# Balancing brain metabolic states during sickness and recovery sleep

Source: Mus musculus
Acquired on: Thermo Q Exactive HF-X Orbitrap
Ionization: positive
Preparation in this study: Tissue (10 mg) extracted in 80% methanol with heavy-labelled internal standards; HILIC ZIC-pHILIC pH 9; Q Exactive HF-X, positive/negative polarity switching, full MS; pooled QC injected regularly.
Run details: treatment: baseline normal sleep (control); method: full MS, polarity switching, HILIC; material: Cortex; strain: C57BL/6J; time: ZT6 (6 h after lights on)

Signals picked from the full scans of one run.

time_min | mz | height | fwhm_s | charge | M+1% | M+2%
9.16 | 207.134 | 3.8e5 | 4 | - | - | -
9.18 | 80.049 | 4.6e6 | 12 | - | - | -
9.18 | 446.186 | 4.0e6 | 8 | 1 | 18 | -
9.18 | 315.158 | 2.7e6 | 10 | 1 | 22 | -
9.18 | 128.071 | 2.3e6 | 9 | - | - | -
9.18 | 105.068 | 2.3e6 | 7 | - | - | -
9.18 | 148.065 | 1.9e6 | 10 | - | - | -
9.18 | 82.065 | 1.7e6 | 9 | - | - | -
9.18 | 68.049 | 1.6e6 | 8 | - | - | -
9.18 | 256.092 | 8.2e5 | 7 | - | - | -
9.18 | 247.166 | 7.7e5 | 16 | - | - | -
9.18 | 104.380 | 5.7e5 | 9 | - | - | -
9.18 | 103.763 | 5.0e5 | 7 | - | - | -
9.18 | 129.110 | 3.4e5 | 19 | - | - | -
9.20 | 90.055 | 4.9e6 | 11 | - | - | -
9.20 | 184.052 | 3.5e6 | 6 | - | - | -
9.20 | 548.171 | 6.3e5 | 7 | - | - | -
9.20 | 123.117 | 4.7e5 | 20 | - | - | -
9.20 | 127.075 | 3.5e5 | 8 | - | - | -
9.22 | 768.121 | 8.4e5 | 10 | - | - | -
9.22 | 184.802 | 5.3e5 | 16 | - | - | -
9.22 | 348.003 | 3.5e5 | 6 | - | - | -
9.22 | 151.112 | 2.9e5 | 8 | - | - | -
9.24 | 125.000 | 4.0e6 | 11 | - | - | -
9.24 | 156.042 | 7.8e5 | 8 | - | - | -
9.24 | 427.106 | 5.7e5 | 4 | - | - | -
9.24 | 220.182 | 5.4e5 | 9 | - | - | -
9.24 | 470.143 | 3.9e5 | 6 | - | - | -
9.26 | 326.021 | 2.2e6 | 9 | - | - | -
9.26 | 206.055 | 1.9e6 | 8 | - | - | -
9.26 | 395.161 | 1.2e6 | 8 | - | - | -
9.26 | 222.029 | 5.7e5 | 4 | - | - | -
9.26 | 385.988 | 3.5e5 | 4 | - | - | -
9.26 | 429.088 | 3.5e5 | 18 | - | - | -
9.26 | 141.091 | 3.3e5 | 8 | - | - | -
9.27 | 279.118 | 2.8e6 | 9 | - | - | -
9.27 | 74.024 | 2.5e6 | 3 | - | - | -
9.27 | 86.096 | 1.8e6 | 8 | - | - | -
9.27 | 423.074 | 9.5e5 | 9 | - | - | -
9.27 | 245.113 | 6.5e5 | 8 | - | - | -
9.27 | 345.071 | 6.3e5 | 9 | - | - | -
9.27 | 104.107 | 6.0e5 | 12 | - | - | -
9.27 | 265.103 | 5.3e5 | 4 | - | - | -
9.27 | 183.349 | 5.2e5 | 8 | - | - | -
9.27 | 544.456 | 4.6e5 | 6 | - | - | -
9.27 | 263.050 | 3.5e5 | 20 | - | - | -
9.27 | 126.022 | 2.8e5 | 6 | - | - | -
9.29 | 185.070 | 2.5e6 | 13 | - | - | -
9.29 | 134.056 | 1.6e6 | 9 | - | - | -
9.29 | 399.129 | 1.2e6 | 9 | - | - | -
9.29 | 610.183 | 4.4e5 | 13 | - | - | -
9.31 | 184.079 | 4.4e6 | 8 | - | - | -
9.31 | 177.053 | 2.8e6 | 10 | - | - | -
9.31 | 134.042 | 1.8e6 | 10 | - | - | -
9.31 | 476.160 | 7.9e5 | 12 | - | - | -
9.31 | 323.108 | 7.5e5 | 8 | - | - | -
9.31 | 314.146 | 7.1e5 | 23 | - | - | -
9.31 | 116.071 | 6.8e5 | 27 | - | - | -
9.31 | 359.121 | 5.8e5 | 4 | - | - | -
9.31 | 98.060 | 5.2e5 | 8 | - | - | -
9.31 | 427.150 | 4.7e5 | 8 | - | - | -
9.31 | 407.115 | 3.5e5 | 4 | - | - | -
9.33 | 184.069 | 4.0e6 | 11 | - | - | -
9.33 | 351.103 | 3.5e6 | 7 | 1 | 17 | -
9.33 | 144.065 | 3.1e6 | 9 | - | - | -
9.33 | 134.048 | 3.0e6 | 7 | 1 | 13 | 109
9.33 | 138.058 | 2.0e6 | 9 | - | - | -
9.33 | 198.052 | 1.5e6 | 9 | - | - | -
9.33 | 193.082 | 1.2e6 | 9 | - | - | -
9.33 | 455.064 | 1.0e6 | 7 | - | - | -
9.33 | 358.011 | 5.9e5 | 8 | - | - | -
9.33 | 106.086 | 4.8e5 | 16 | - | - | -
9.33 | 384.008 | 4.6e5 | 7 | - | - | -
9.33 | 254.019 | 4.5e5 | 8 | - | - | -
9.33 | 217.082 | 4.4e5 | 7 | - | - | -
9.33 | 345.105 | 4.3e5 | 6 | - | - | -
9.33 | 130.086 | 3.7e5 | 96 | - | - | -
9.35 | 431.119 | 4.0e6 | 7 | - | - | -
9.35 | 98.024 | 3.9e6 | 9 | - | - | -
9.35 | 251.087 | 3.5e6 | 8 | - | - | -
9.35 | 285.105 | 1.2e6 | 7 | - | - | -
9.35 | 439.104 | 1.1e6 | 7 | - | - | -
9.35 | 314.103 | 7.2e5 | 8 | - | - | -
9.35 | 157.061 | 6.7e5 | 10 | - | - | -
9.35 | 160.072 | 4.4e5 | 10 | - | - | -
9.35 | 263.054 | 3.9e5 | 27 | - | - | -
9.35 | 463.146 | 3.9e5 | 101 | - | - | -
9.35 | 323.002 | 3.1e5 | 8 | - | - | -
9.37 | 238.045 | 3.1e6 | 10 | - | - | -
9.37 | 70.029 | 2.8e6 | 10 | - | - | -
9.37 | 214.011 | 2.3e6 | 12 | - | - | -
9.37 | 176.063 | 2.0e6 | 7 | - | - | -
9.37 | 176.039 | 1.7e6 | 7 | - | - | -
9.37 | 176.047 | 1.4e6 | 12 | - | - | -
9.37 | 162.058 | 1.3e6 | 11 | - | - | -
9.37 | 158.041 | 1.0e6 | 9 | - | - | -
9.37 | 310.008 | 7.8e5 | 8 | - | - | -
9.37 | 320.036 | 7.5e5 | 7 | - | - | -
9.37 | 175.071 | 6.7e5 | 10 | - | - | -
9.37 | 195.123 | 4.4e5 | 71 | - | - | -
9.37 | 99.008 | 4.2e5 | 10 | - | - | -
9.37 | 165.114 | 3.6e5 | 8 | - | - | -
9.39 | 176.051 | 5.2e6 | 6 | - | - | -
9.39 | 373.085 | 1.6e6 | 10 | - | - | -
9.39 | 79.043 | 1.2e6 | 9 | - | - | -
9.39 | 176.042 | 1.0e6 | 13 | - | - | -
9.39 | 408.090 | 6.6e5 | 6 | - | - | -
9.39 | 92.046 | 6.5e5 | 9 | - | - | -
9.39 | 355.284 | 5.9e5 | 48 | - | - | -
9.39 | 159.042 | 5.7e5 | 10 | - | - | -
9.39 | 181.108 | 5.6e5 | 9 | - | - | -
9.39 | 111.055 | 5.4e5 | 11 | - | - | -
9.39 | 176.736 | 5.2e5 | 10 | - | - | -
9.39 | 294.040 | 5.2e5 | 8 | - | - | -
9.39 | 175.378 | 5.0e5 | 9 | - | - | -
9.39 | 242.059 | 4.8e5 | 7 | - | - | -
9.39 | 464.143 | 4.3e5 | 19 | - | - | -
9.39 | 151.112 | 3.4e5 | 21 | - | - | -
9.39 | 264.047 | 3.0e5 | 20 | - | - | -
9.39 | 155.107 | 2.8e5 | 93 | - | - | -
9.39 | 220.182 | 2.7e5 | 25 | - | - | -
9.40 | 176.075 | 5.1e6 | 10 | - | - | -
9.40 | 275.052 | 2.1e6 | 8 | - | - | -
9.40 | 83.060 | 1.9e6 | 12 | - | - | -
9.40 | 210.087 | 1.5e6 | 8 | - | - | -
9.40 | 164.085 | 1.0e6 | 26 | - | - | -
9.40 | 168.044 | 9.6e5 | 7 | - | - | -
9.40 | 176.068 | 8.9e5 | 10 | - | - | -
9.40 | 114.061 | 8.2e5 | 7 | - | - | -
9.40 | 516.425 | 8.1e5 | 50 | - | - | -
9.40 | 219.097 | 7.3e5 | 8 | - | - | -
9.40 | 228.111 | 5.5e5 | 7 | - | - | -
9.40 | 203.114 | 5.5e5 | 6 | - | - | -
9.40 | 91.049 | 5.4e5 | 8 | - | - | -
9.40 | 134.053 | 5.4e5 | 10 | - | - | -
9.40 | 309.129 | 5.3e5 | 4 | - | - | -
9.42 | 212.089 | 5.9e5 | 4 | - | - | -
9.42 | 340.028 | 5.0e5 | 21 | - | - | -
9.42 | 212.022 | 4.0e5 | 8 | - | - | -
9.42 | 488.394 | 3.9e5 | 54 | - | - | -
9.44 | 325.106 | 5.3e5 | 7 | - | - | -
9.44 | 252.107 | 4.4e5 | 8 | - | - | -
9.44 | 150.076 | 4.3e5 | 8 | - | - | -
9.44 | 129.066 | 3.6e5 | 8 | - | - | -
9.46 | 234.077 | 7.0e5 | 29 | - | - | -
9.46 | 184.060 | 5.5e5 | 9 | - | - | -
9.46 | 446.119 | 3.5e5 | 9 | - | - | -
9.46 | 252.072 | 3.1e5 | 7 | - | - | -
9.46 | 171.076 | 2.8e5 | 29 | - | - | -
9.48 | 118.079 | 2.9e6 | 28 | - | - | -
9.48 | 384.114 | 2.1e6 | 9 | 1 | 15 | -
9.48 | 306.058 | 1.7e6 | 7 | - | - | -
9.48 | 212.070 | 5.7e5 | 26 | - | - | -
9.48 | 176.962 | 5.4e5 | 18 | - | - | -
9.48 | 278.063 | 3.4e5 | 7 | - | - | -
9.48 | 172.097 | 3.1e5 | 82 | - | - | -
9.50 | 195.003 | 1.3e6 | 8 | - | - | -
9.50 | 249.063 | 1.3e6 | 11 | - | - | -
9.50 | 458.080 | 6.9e5 | 8 | - | - | -
9.50 | 164.091 | 6.4e5 | 12 | - | - | -
9.50 | 271.103 | 4.0e5 | 13 | - | - | -
9.50 | 218.110 | 3.2e5 | 71 | - | - | -
9.50 | 196.080 | 2.7e5 | 81 | - | - | -
9.50 | 105.033 | 2.6e5 | 15 | - | - | -
9.50 | 324.045 | 2.5e5 | 8 | - | - | -
9.52 | 98.984 | 5.4e6 | 18 | - | - | -
9.52 | 176.971 | 2.4e6 | 8 | - | - | -
9.52 | 140.011 | 1.0e6 | 17 | - | - | -
9.52 | 250.998 | 7.6e5 | 8 | - | - | -
9.52 | 302.063 | 6.2e5 | 8 | - | - | -
9.52 | 190.047 | 6.0e5 | 7 | - | - | -
9.52 | 284.053 | 4.6e5 | 9 | - | - | -
9.52 | 345.034 | 3.8e5 | 4 | - | - | -
9.52 | 482.197 | 3.5e5 | 8 | - | - | -
9.53 | 97.028 | 2.4e6 | 4 | 1 | 7 | -
9.53 | 231.097 | 1.4e6 | 10 | 1 | 10 | -
9.53 | 114.055 | 3.9e5 | 29 | - | - | -
9.55 | 135.101 | 2.6e6 | 87 | - | - | -
9.55 | 342.069 | 8.9e5 | 10 | - | - | -
9.55 | 497.056 | 8.1e5 | 8 | - | - | -
9.55 | 212.119 | 6.3e5 | 63 | - | - | -
9.57 | 128.107 | 3.4e6 | 9 | - | - | -
9.57 | 239.139 | 3.2e6 | 76 | - | - | -
9.57 | 97.028 | 3.0e6 | 6 | 1 | 6 | -
9.57 | 245.061 | 2.0e6 | 8 | 2 | 20 | -
9.57 | 84.044 | 1.9e6 | 5 | - | - | -
9.57 | 649.078 | 1.8e6 | 7 | 1 | 21 | -
9.57 | 347.025 | 1.6e6 | 9 | 1 | 11 | -
9.57 | 113.071 | 1.1e6 | 9 | - | - | -
9.57 | 205.082 | 1.1e6 | 10 | - | - | -
9.57 | 106.086 | 9.9e5 | 16 | - | - | -
9.57 | 345.071 | 6.9e5 | 15 | 1 | 24 | -
9.57 | 671.060 | 6.0e5 | 7 | - | - | -
9.57 | 212.089 | 6.0e5 | 12 | - | - | -
9.57 | 501.006 | 5.5e5 | 9 | - | - | -
9.57 | 184.054 | 5.5e5 | 15 | - | - | -
9.57 | 212.103 | 3.5e5 | 13 | - | - | -
9.57 | 403.020 | 3.4e5 | 9 | - | - | -
9.57 | 709.045 | 3.2e5 | 3 | - | - | -
9.57 | 263.087 | 3.1e5 | 8 | - | - | -
9.57 | 378.071 | 3.0e5 | 10 | - | - | -
9.57 | 385.009 | 2.6e5 | 6 | - | - | -
9.59 | 122.081 | 3.2e6 | 18 | - | - | -
9.59 | 338.341 | 4.9e5 | 204 | - | - | -
9.59 | 293.097 | 4.3e5 | 8 | - | - | -
9.59 | 215.094 | 3.1e5 | 28 | - | - | -
9.61 | 336.140 | 9.8e5 | 9 | - | - | -
9.61 | 362.999 | 3.0e5 | 9 | - | - | -
9.63 | 218.113 | 7.1e5 | 9 | - | - | -
9.63 | 884.114 | 2.5e5 | 8 | - | - | -
9.65 | 84.044 | 2.7e6 | 19 | - | - | -
9.65 | 184.069 | 5.2e5 | 19 | - | - | -
9.65 | 265.177 | 4.4e5 | 57 | - | - | -
9.65 | 241.159 | 3.8e5 | 10 | - | - | -
9.65 | 156.991 | 2.9e5 | 16 | - | - | -
9.67 | 582.060 | 1.3e6 | 9 | 1 | 15 | -
9.67 | 212.090 | 6.6e5 | 17 | - | - | -
9.67 | 212.070 | 6.0e5 | 37 | - | - | -
9.67 | 638.056 | 2.8e5 | 10 | - | - | -
9.68 | 223.119 | 4.9e6 | 8 | 1 | 9 | -
9.68 | 121.068 | 3.4e6 | 9 | - | - | -
9.68 | 124.087 | 3.3e6 | 15 | 1 | 7 | -
9.68 | 224.103 | 1.7e6 | 9 | 1 | 10 | -
9.68 | 171.005 | 1.7e6 | 8 | - | - | -
9.68 | 112.555 | 1.3e6 | 8 | - | - | -
9.68 | 242.127 | 9.6e5 | 9 | - | - | -
9.68 | 188.032 | 9.2e5 | 9 | - | - | -
9.68 | 157.074 | 6.8e5 | 8 | - | - | -
9.68 | 95.060 | 5.9e5 | 10 | - | - | -
9.68 | 207.124 | 5.8e5 | 75 | 1 | 16 | -
9.68 | 194.118 | 5.6e5 | 67 | - | - | -
9.68 | 260.053 | 5.6e5 | 8 | - | - | -
9.68 | 93.045 | 4.8e5 | 8 | - | - | -
9.68 | 544.456 | 4.6e5 | 38 | - | - | -
9.68 | 263.111 | 4.0e5 | 9 | - | - | -
9.68 | 452.217 | 4.0e5 | 8 | - | - | -
9.68 | 121.570 | 3.1e5 | 10 | - | - | -
9.68 | 176.066 | 2.8e5 | 9 | - | - | -
9.68 | 179.129 | 2.7e5 | 9 | - | - | -
9.70 | 128.107 | 3.5e6 | 54 | - | - | -
9.70 | 191.066 | 1.1e6 | 9 | - | - | -
9.70 | 255.064 | 6.2e5 | 10 | - | - | -
9.70 | 848.210 | 4.3e5 | 6 | - | - | -
9.70 | 270.100 | 3.8e5 | 7 | - | - | -
9.70 | 193.134 | 3.6e5 | 45 | - | - | -
9.70 | 192.987 | 3.0e5 | 9 | - | - | -
9.70 | 151.075 | 2.5e5 | 21 | - | - | -
9.72 | 138.055 | 2.1e6 | 9 | - | - | -
9.72 | 262.103 | 8.6e5 | 18 | - | - | -
9.72 | 96.044 | 3.9e5 | 9 | - | - | -
9.72 | 426.991 | 3.0e5 | 8 | - | - | -
9.74 | 608.088 | 4.3e6 | 8 | 1 | 20 | 4
9.74 | 277.139 | 3.5e6 | 8 | 1 | 12 | -
9.74 | 204.087 | 2.2e6 | 9 | 1 | 7 | -
9.74 | 144.066 | 9.2e5 | 9 | - | - | -
9.74 | 630.070 | 8.0e5 | 8 | 1 | 22 | -
9.74 | 212.101 | 7.2e5 | 33 | - | - | -
9.74 | 625.115 | 5.9e5 | 7 | 1 | 23 | -
9.74 | 405.009 | 4.9e5 | 9 | - | - | -
9.74 | 126.055 | 4.4e5 | 24 | - | - | -
9.74 | 248.042 | 3.5e5 | 9 | - | - | -
9.74 | 245.038 | 2.9e5 | 9 | - | - | -
9.76 | 212.043 | 2.5e6 | 8 | - | - | -
9.76 | 132.102 | 2.3e6 | 35 | - | - | -
9.76 | 193.998 | 1.3e6 | 30 | - | - | -
9.76 | 186.076 | 1.3e6 | 8 | - | - | -
9.76 | 251.041 | 6.2e5 | 9 | - | - | -
9.76 | 148.072 | 5.6e5 | 8 | - | - | -
9.76 | 271.027 | 3.2e5 | 7 | - | - | -
9.78 | 136.062 | 2.1e6 | 10 | 1 | 6 | -
9.78 | 239.031 | 3.9e5 | 8 | - | - | -
9.78 | 198.076 | 3.2e5 | 8 | - | - | -
9.80 | 615.154 | 1.0e6 | 9 | 1 | 27 | -
9.80 | 112.051 | 9.3e5 | 8 | - | - | -
9.80 | 215.102 | 7.8e5 | 9 | - | - | -
9.80 | 384.150 | 7.6e5 | 9 | 1 | 19 | -
9.80 | 282.118 | 4.3e5 | 11 | - | - | -
9.80 | 604.000 | 4.2e5 | 8 | - | - | -
9.80 | 280.162 | 2.8e5 | 82 | - | - | -
9.82 | 122.081 | 3.6e6 | 20 | 1 | 5 | -
9.82 | 450.018 | 2.0e6 | 7 | 1 | 11 | -
9.82 | 855.066 | 1.9e6 | 6 | 1 | 24 | -
9.82 | 190.107 | 1.3e6 | 105 | - | - | -
9.82 | 324.059 | 1.2e6 | 9 | 1 | 11 | -
9.82 | 506.014 | 1.1e6 | 8 | - | - | -
9.82 | 241.049 | 7.0e5 | 7 | - | - | -
9.82 | 213.095 | 5.0e5 | 36 | - | - | -
9.82 | 465.992 | 2.6e5 | 7 | - | - | -
9.83 | 776.083 | 1.6e6 | 6 | 1 | 25 | -
9.83 | 235.092 | 1.3e6 | 9 | 1 | 12 | -
9.83 | 175.083 | 7.2e5 | 8 | - | - | -
9.83 | 107.007 | 4.4e5 | 9 | - | - | -
9.83 | 107.009 | 3.5e5 | 8 | - | - | -
9.83 | 525.018 | 2.8e5 | 7 | - | - | -
9.83 | 427.031 | 2.6e5 | 6 | - | - | -
9.85 | 136.062 | 2.8e6 | 51 | - | - | -
9.85 | 697.101 | 8.1e5 | 6 | 1 | 33 | -
9.85 | 371.036 | 6.3e5 | 9 | - | - | -
9.85 | 298.096 | 5.7e5 | 9 | - | - | -
9.85 | 639.124 | 4.9e5 | 10 | 1 | 28 | -
9.85 | 611.011 | 3.8e5 | 6 | - | - | -
9.87 | 569.055 | 4.3e6 | 6 | 1 | 12 | -
9.87 | 125.071 | 2.0e6 | 68 | - | - | -
9.87 | 220.004 | 1.2e6 | 6 | - | - | -
9.87 | 250.093 | 1.1e6 | 8 | - | - | -
9.87 | 212.099 | 8.3e5 | 11 | - | - | -
9.87 | 212.089 | 8.1e5 | 20 | - | - | -
9.87 | 212.121 | 5.7e5 | 23 | - | - | -
9.87 | 278.124 | 4.3e5 | 9 | - | - | -
9.87 | 217.082 | 4.0e5 | 8 | - | - | -
9.87 | 131.118 | 3.4e5 | 35 | - | - | -
9.89 | 710.074 | 9.1e5 | 6 | - | - | -
9.89 | 353.114 | 8.3e5 | 7 | - | - | -
9.89 | 631.092 | 8.0e5 | 6 | - | - | -
9.89 | 343.012 | 7.0e5 | 6 | - | - | -
9.89 | 180.087 | 3.5e5 | 8 | - | - | -
9.89 | 271.105 | 3.1e5 | 9 | - | - | -
9.91 | 424.064 | 2.2e6 | 6 | - | - | -
9.91 | 132.102 | 2.1e6 | 28 | - | - | -
9.91 | 102.128 | 1.6e6 | 88 | - | - | -
9.91 | 422.978 | 7.0e5 | 5 | - | - | -
9.91 | 305.027 | 6.2e5 | 8 | - | - | -
9.93 | 545.986 | 1.4e6 | 6 | - | - | -
9.93 | 164.008 | 1.1e6 | 10 | - | - | -
9.93 | 379.936 | 7.1e5 | 6 | - | - | -
9.93 | 565.083 | 4.7e5 | 5 | - | - | -
9.93 | 589.028 | 4.6e5 | 6 | - | - | -
9.93 | 459.009 | 4.3e5 | 8 | - | - | -
9.93 | 299.969 | 4.0e5 | 6 | - | - | -
9.93 | 687.005 | 2.9e5 | 4 | - | - | -
9.93 | 221.077 | 2.6e5 | 11 | - | - | -
9.95 | 502.944 | 2.9e6 | 6 | - | - | -
9.95 | 144.982 | 1.4e6 | 35 | - | - | -
9.95 | 247.129 | 1.1e6 | 8 | 1 | 11 | -
9.97 | 317.990 | 1.0e6 | 9 | - | - | -
9.97 | 142.013 | 5.2e5 | 6 | - | - | -
9.97 | 144.031 | 4.2e5 | 9 | - | - | -
9.97 | 142.039 | 3.1e5 | 12 | - | - | -
9.97 | 599.835 | 2.8e5 | 16 | - | - | -
9.97 | 481.884 | 2.6e5 | 17 | - | - | -
9.98 | 130.050 | 3.4e6 | 10 | - | - | -
9.98 | 142.030 | 4.1e5 | 11 | - | - | -
9.98 | 443.942 | 3.7e5 | 10 | - | - | -
9.98 | 240.003 | 3.6e5 | 7 | - | - | -
9.98 | 139.112 | 2.6e5 | 83 | - | - | -
10.00 | 116.011 | 2.7e6 | 9 | - | - | -
10.00 | 679.801 | 3.1e5 | 11 | - | - | -
10.00 | 439.912 | 2.6e5 | 16 | - | - | -
10.00 | 465.078 | 2.6e5 | 10 | - | - | -
10.02 | 335.073 | 7.6e5 | 9 | - | - | -
10.02 | 418.864 | 2.8e5 | 12 | - | - | -
10.04 | 294.938 | 5.8e5 | 9 | - | - | -
10.06 | 324.059 | 5.3e6 | 9 | 1 | 7 | -
10.06 | 112.050 | 2.3e6 | 8 | - | - | -
10.08 | 400.900 | 1.4e6 | 11 | - | - | -
10.08 | 274.948 | 1.3e6 | 15 | - | - | -
10.08 | 338.076 | 9.8e5 | 8 | 1 | 9 | -
10.08 | 97.028 | 7.5e5 | 12 | - | - | -
10.08 | 514.837 | 6.8e5 | 12 | - | - | -
10.08 | 81.033 | 6.3e5 | 9 | - | - | -
10.08 | 399.904 | 3.2e5 | 12 | - | - | -
10.10 | 433.886 | 7.3e5 | 13 | - | - | -
10.10 | 636.759 | 7.2e5 | 11 | - | - | -
10.10 | 120.966 | 4.9e5 | 16 | - | - | -
10.10 | 620.799 | 3.9e5 | 11 | - | - | -
10.10 | 641.934 | 2.8e5 | 9 | - | - | -
10.12 | 119.086 | 3.1e5 | 52 | - | - | -
10.12 | 218.943 | 2.5e5 | 15 | - | - | -
10.13 | 438.842 | 1.2e6 | 11 | - | - | -
10.13 | 437.133 | 8.3e5 | 9 | 1 | 17 | -
10.13 | 203.053 | 8.0e5 | 10 | - | - | -
10.13 | 494.847 | 7.9e5 | 10 | - | - | -
10.13 | 654.770 | 6.2e5 | 10 | - | - | -
10.13 | 556.793 | 5.2e5 | 11 | - | - | -
10.13 | 414.883 | 3.5e5 | 23 | - | - | -
10.13 | 540.833 | 3.3e5 | 13 | - | - | -
10.15 | 336.894 | 2.6e6 | 18 | 1 | 6 | -
10.15 | 216.087 | 6.4e5 | 8 | - | - | -
10.15 | 212.101 | 5.3e5 | 54 | - | - | -
10.15 | 261.037 | 5.0e5 | 8 | - | - | -
10.15 | 278.063 | 4.7e5 | 9 | - | - | -
10.17 | 194.085 | 4.4e6 | 12 | - | - | -
10.17 | 124.087 | 2.8e6 | 18 | - | - | -
10.17 | 353.920 | 3.8e5 | 16 | - | - | -
10.17 | 382.959 | 3.4e5 | 8 | - | - | -
10.17 | 480.936 | 2.9e5 | 7 | - | - | -
10.19 | 109.028 | 1.2e6 | 9 | - | - | -
10.19 | 88.112 | 1.2e6 | 103 | - | - | -
10.19 | 283.019 | 5.8e5 | 8 | - | - | -
10.21 | 218.125 | 1.1e6 | 9 | - | - | -
10.21 | 562.154 | 7.6e5 | 9 | 1 | 25 | -
10.21 | 285.121 | 6.1e5 | 16 | - | - | -
10.21 | 212.089 | 5.6e5 | 18 | - | - | -
10.21 | 152.055 | 2.7e5 | 6 | - | - | -
10.23 | 193.998 | 2.8e6 | 20 | - | - | -
10.23 | 144.102 | 1.1e6 | 8 | - | - | -
10.25 | 112.051 | 2.3e6 | 9 | - | - | -
10.25 | 346.041 | 6.6e5 | 8 | - | - | -
10.25 | 219.134 | 3.3e5 | 8 | - | - | -
10.25 | 88.022 | 2.9e5 | 8 | - | - | -
